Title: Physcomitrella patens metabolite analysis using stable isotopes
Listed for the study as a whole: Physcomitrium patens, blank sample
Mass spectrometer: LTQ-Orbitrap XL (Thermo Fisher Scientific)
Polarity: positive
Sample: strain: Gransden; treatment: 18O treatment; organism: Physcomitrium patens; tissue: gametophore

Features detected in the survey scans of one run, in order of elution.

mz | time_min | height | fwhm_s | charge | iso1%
130.008 | 0.27 | 9.4e4 | 21 | - | -
111.020 | 0.31 | 5.4e4 | 28 | - | -
130.008 | 0.39 | 1.0e5 | 21 | - | -
112.018 | 0.46 | 1.8e4 | 42 | - | -
171.034 | 0.58 | 9.5e4 | 42 | - | -
141.959 | 0.65 | 1.1e5 | 14 | - | -
163.133 | 0.77 | 7.3e4 | 10 | - | -
199.029 | 0.81 | 1.1e5 | 14 | - | -
171.034 | 0.89 | 7.8e4 | 10 | - | -
112.018 | 1.05 | 1.7e4 | 10 | - | -
130.008 | 1.09 | 8.8e4 | 36 | - | -
171.034 | 1.13 | 7.6e4 | 68 | - | -
102.034 | 1.17 | 5.8e4 | 53 | - | -
141.959 | 1.29 | 1.2e5 | 31 | 1 | 2
102.091 | 1.29 | 6.1e4 | 36 | - | -
199.029 | 1.41 | 1.2e5 | 106 | - | -
110.522 | 1.53 | 1.7e4 | 59 | - | -
173.030 | 1.69 | 7.9e4 | 72 | - | -
102.034 | 1.69 | 5.5e4 | 15 | - | -
102.091 | 1.69 | 4.8e4 | 75 | - | -
130.008 | 1.73 | 7.2e4 | 44 | - | -
163.133 | 1.73 | 7.1e4 | 107 | - | -
141.959 | 1.81 | 9.6e4 | 22 | - | -
111.020 | 1.97 | 7.5e4 | 15 | - | -
303.884 | 1.97 | 5.4e4 | 10 | - | -
112.018 | 1.97 | 2.5e4 | 12 | - | -
170.469 | 1.97 | 2.4e4 | 7 | - | -
149.956 | 2.02 | 4.1e4 | 10 | - | -
130.008 | 2.52 | 4.1e4 | 72 | - | -
102.034 | 2.64 | 5.3e4 | 40 | - | -
119.107 | 2.64 | 4.7e4 | 75 | - | -
110.020 | 2.68 | 8.7e4 | 28 | - | -
199.029 | 2.90 | 7.0e4 | 65 | - | -
141.959 | 2.94 | 9.1e4 | 26 | - | -
119.107 | 2.94 | 4.9e4 | 23 | - | -
303.884 | 3.03 | 5.3e4 | 10 | - | -
102.034 | 3.03 | 5.1e4 | 28 | - | -
184.986 | 3.03 | 5.0e4 | 10 | - | -
112.018 | 3.03 | 4.2e4 | 10 | - | -
149.956 | 3.03 | 3.1e4 | 8 | - | -
230.985 | 3.03 | 2.2e4 | 110 | - | -
187.957 | 3.03 | 1.7e4 | 152 | - | -
171.149 | 3.16 | 1.4e5 | 8 | - | -
110.020 | 3.16 | 5.7e4 | 84 | - | -
171.149 | 3.20 | 1.3e5 | 34 | - | -
204.027 | 3.20 | 4.4e4 | 89 | - | -
119.107 | 3.46 | 5.3e4 | 55 | - | -
171.149 | 3.63 | 1.3e5 | 21 | - | -
171.149 | 3.99 | 1.4e5 | 29 | - | -
204.027 | 4.03 | 5.6e4 | 76 | - | -
191.954 | 4.03 | 1.8e4 | 100 | - | -
233.980 | 4.03 | 1.7e4 | 110 | - | -
233.983 | 4.08 | 1.7e4 | 82 | - | -
250.051 | 4.21 | 2.3e4 | 66 | - | -
255.232 | 4.25 | 1.5e4 | 153 | - | -
279.004 | 4.30 | 1.8e4 | 71 | 1 | 9
113.133 | 4.39 | 2.2e4 | 123 | - | -
102.034 | 4.52 | 6.2e4 | 66 | - | -
125.986 | 4.52 | 5.5e4 | 11 | - | -
123.040 | 4.59 | 1.4e5 | 12 | 1 | 10
105.003 | 4.59 | 1.3e5 | 10 | - | -
157.015 | 4.59 | 1.1e5 | 10 | 1 | 7
187.081 | 4.59 | 8.3e4 | 12 | 1 | 12
192.062 | 4.59 | 7.3e4 | 10 | - | -
112.068 | 4.59 | 7.2e4 | 12 | - | -
309.974 | 4.59 | 6.7e4 | 10 | 1 | 34
423.955 | 4.59 | 4.6e4 | 5 | - | -
337.969 | 4.59 | 4.5e4 | 10 | - | -
218.984 | 4.59 | 4.1e4 | 7 | 1 | 23
130.522 | 4.59 | 3.8e4 | 8 | - | -
213.018 | 4.59 | 3.3e4 | 12 | - | -
114.004 | 4.59 | 3.2e4 | 10 | - | -
102.536 | 4.59 | 3.0e4 | 12 | - | -
283.026 | 4.59 | 3.0e4 | 10 | - | -
269.011 | 4.59 | 3.0e4 | 10 | - | -
215.993 | 4.59 | 3.0e4 | 10 | - | -
296.965 | 4.59 | 2.7e4 | 10 | - | -
257.977 | 4.59 | 2.5e4 | 7 | - | -
289.985 | 4.59 | 2.4e4 | 5 | - | -
119.014 | 4.59 | 2.2e4 | 10 | - | -
134.996 | 4.59 | 2.2e4 | 10 | - | -
202.038 | 4.59 | 2.1e4 | 12 | - | -
248.157 | 4.59 | 2.1e4 | 14 | 2 | 42
269.994 | 4.59 | 2.0e4 | 7 | - | -
140.526 | 4.59 | 1.9e4 | 10 | - | -
170.066 | 4.59 | 1.8e4 | 10 | - | -
119.076 | 4.59 | 1.8e4 | 14 | - | -
146.030 | 4.59 | 1.8e4 | 10 | - | -
244.947 | 4.59 | 1.7e4 | 14 | - | -
243.988 | 4.59 | 1.6e4 | 10 | - | -
290.012 | 4.59 | 1.6e4 | 14 | - | -
197.721 | 4.59 | 1.6e4 | 10 | - | -
133.999 | 4.59 | 1.5e4 | 10 | - | -
270.946 | 4.59 | 1.5e4 | 8 | - | -
304.960 | 4.62 | 1.4e5 | 7 | - | -
141.959 | 4.62 | 1.4e5 | 23 | - | -
122.532 | 4.62 | 1.1e5 | 13 | - | -
155.030 | 4.62 | 9.7e4 | 10 | 1 | 10
272.942 | 4.62 | 9.3e4 | 12 | 1 | 10
306.957 | 4.62 | 8.8e4 | 7 | 1 | 15
